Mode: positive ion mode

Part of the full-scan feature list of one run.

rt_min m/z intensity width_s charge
16.65 392.299 1.5e2 4 -
16.65 149.027 1.5e2 4 -
16.66 279.167 6.0e1 5 -
16.68 394.312 6.3e1 4 -
16.68 371.324 5.7e1 3 -
16.68 393.303 2.4e2 3 -
16.79 536.175 6.2e1 6 -
16.97 303.306 7.7e1 5 -
16.98 675.683 4.8e3 4 1
16.98 339.333 2.4e3 3 -
16.98 338.779 1.7e3 2 -
16.98 338.881 1.7e3 5 -
16.98 321.318 7.4e2 4 1
16.98 406.332 5.1e2 4 1
16.98 340.368 3.0e2 3 -
16.98 266.178 2.4e2 5 1
16.98 322.327 2.0e2 5 -
16.98 303.313 9.9e1 5 -
16.98 374.312 9.3e1 4 -
16.98 360.333 7.9e1 7 1
16.98 392.316 6.4e1 5 1
16.98 254.253 5.6e1 5 -
16.99 338.304 2.6e3 3 -
16.99 338.621 5.1e2 2 -
16.99 284.191 9.9e1 6 -
16.99 697.670 9.8e1 5 -
16.99 376.327 6.9e1 6 -
16.99 698.664 5.8e1 5 -
17.00 649.670 8.8e1 3 -
17.01 312.331 3.7e2 5 1
17.01 228.197 2.4e2 4 -
17.01 266.175 2.1e2 3 -
17.01 193.163 5.2e1 6 -
17.01 250.183 3.4e2 7 1
17.07 582.592 5.0e1 3 -
17.10 708.520 1.3e2 5 -
17.10 694.511 7.3e1 6 -
17.11 750.529 2.3e2 6 1
17.11 685.446 1.3e2 5 1
17.12 764.546 1.5e2 5 1
17.12 763.524 9.4e1 6 -
17.12 663.464 9.2e1 6 1
17.12 709.530 6.0e1 4 -
17.13 634.636 5.9e1 7 -
17.17 144.986 8.7e1 38 -
17.18 594.595 5.6e1 18 -
17.18 662.660 5.3e1 9 -
17.18 604.588 5.2e1 4 -
17.20 592.589 5.1e1 6 -
17.21 606.606 5.5e1 3 -
17.22 634.635 5.2e1 6 -
17.23 636.640 5.2e1 15 -
17.23 580.583 5.2e1 11 -
17.23 648.637 5.2e1 10 -
17.30 632.606 5.3e1 7 -
17.30 610.617 5.2e1 5 -
17.31 620.615 6.0e1 22 -
17.31 622.621 5.6e1 4 -
17.32 578.570 5.3e1 9 -
17.34 650.641 5.0e1 6 -
17.35 594.598 6.9e1 6 -
17.36 608.602 5.4e1 5 -
17.37 352.361 8.0e1 3 -
17.39 634.620 5.7e1 6 -
17.43 592.585 5.1e1 10 -
17.45 622.634 5.6e1 8 -
17.45 580.583 5.3e1 9 -
17.45 634.626 5.1e1 11 1
17.49 622.623 5.3e1 5 -
17.50 338.343 8.2e1 4 -
17.58 171.189 1.7e2 3 -
17.58 100.114 8.5e1 3 -
17.58 781.196 6.6e1 3 -
17.59 102.130 7.4e1 6 -
17.60 105.958 5.0e1 11 -
17.61 634.639 5.2e1 4 -
17.62 265.970 6.8e1 13 -
17.63 362.932 5.7e1 4 -
17.64 158.966 9.0e1 6 -
17.65 226.958 1.4e2 12 -
17.65 430.920 8.3e1 10 -
17.65 606.600 6.0e1 22 -
17.65 650.649 5.1e1 10 -
17.67 158.969 6.9e1 11 -
17.68 608.613 5.2e1 11 -
17.69 636.635 5.9e1 6 -
17.69 592.575 5.5e1 6 -
17.71 608.607 6.0e1 5 -
17.74 578.570 5.4e1 17 -
17.75 338.352 5.5e1 4 -
17.77 620.615 5.0e1 5 -
17.78 636.642 5.3e1 3 -
17.79 144.983 4.3e2 14 -
17.79 146.983 2.4e2 14 -
17.79 366.382 2.2e2 3 -
17.79 103.959 1.5e2 9 -
17.79 618.597 5.1e1 4 -
17.81 112.017 6.5e2 2 -
17.81 184.987 6.0e2 2 -
17.81 143.962 4.7e2 2 -
17.81 100.511 4.2e2 2 -
17.81 449.799 2.8e2 2 -
17.81 142.995 1.6e2 2 -
17.81 113.019 1.5e2 2 -
17.81 100.014 1.0e2 2 -
17.81 454.796 9.2e1 2 -
17.81 101.968 5.5e1 3 -
17.82 140.999 2.2e2 3 -
17.82 115.969 1.3e2 2 -
17.82 112.520 1.2e2 2 -
17.82 223.994 1.2e2 4 -
17.82 102.511 9.0e1 2 -
17.82 421.807 8.2e1 4 -
17.83 111.019 6.5e2 4 -
17.83 182.972 2.5e2 2 -
17.83 243.890 1.4e2 5 -
17.83 140.962 5.7e1 4 -
17.83 165.989 6.1e1 4 -
17.86 282.916 1.0e2 6 -
17.87 213.894 9.0e1 6 -
17.88 241.888 4.6e2 6 -
17.89 172.961 1.0e2 4 -
17.89 131.933 1.0e2 4 -
17.90 199.985 5.5e1 3 -
17.91 303.886 8.6e1 6 -
17.93 158.963 4.2e2 20 -
17.93 169.981 6.4e1 8 -
17.94 130.969 2.4e2 20 -
17.94 110.020 2.2e2 16 -
17.94 128.955 1.9e2 18 -
17.94 182.987 1.8e2 14 -
17.95 154.992 1.8e2 15 -
17.95 186.963 1.3e2 4 -
17.95 171.998 6.1e1 11 -
17.95 112.961 5.9e1 16 -
17.96 303.891 7.7e1 9 -
17.96 453.800 6.8e1 7 -
17.98 159.972 8.6e1 17 -
17.98 275.896 6.1e1 7 -
17.98 147.972 5.8e1 14 1
17.99 154.995 1.6e2 4 -
18.00 258.891 1.8e2 25 -
18.00 114.971 6.9e1 13 -
18.01 408.798 9.1e1 9 -
18.01 142.965 6.9e1 18 -
18.02 141.958 6.3e2 42 -
18.02 287.893 1.2e2 18 -
18.02 363.798 7.5e1 12 -
18.05 113.963 5.7e2 26 -
18.05 139.968 7.2e1 19 -
18.06 287.897 1.2e2 7 -
18.11 246.869 1.8e2 17 -
18.18 154.993 7.3e1 4 -
18.21 142.966 7.1e1 18 -
18.34 258.889 7.0e1 14 -
18.38 182.985 6.1e1 5 1
18.51 128.954 5.1e1 11 -
19.10 113.966 6.0e1 8 -
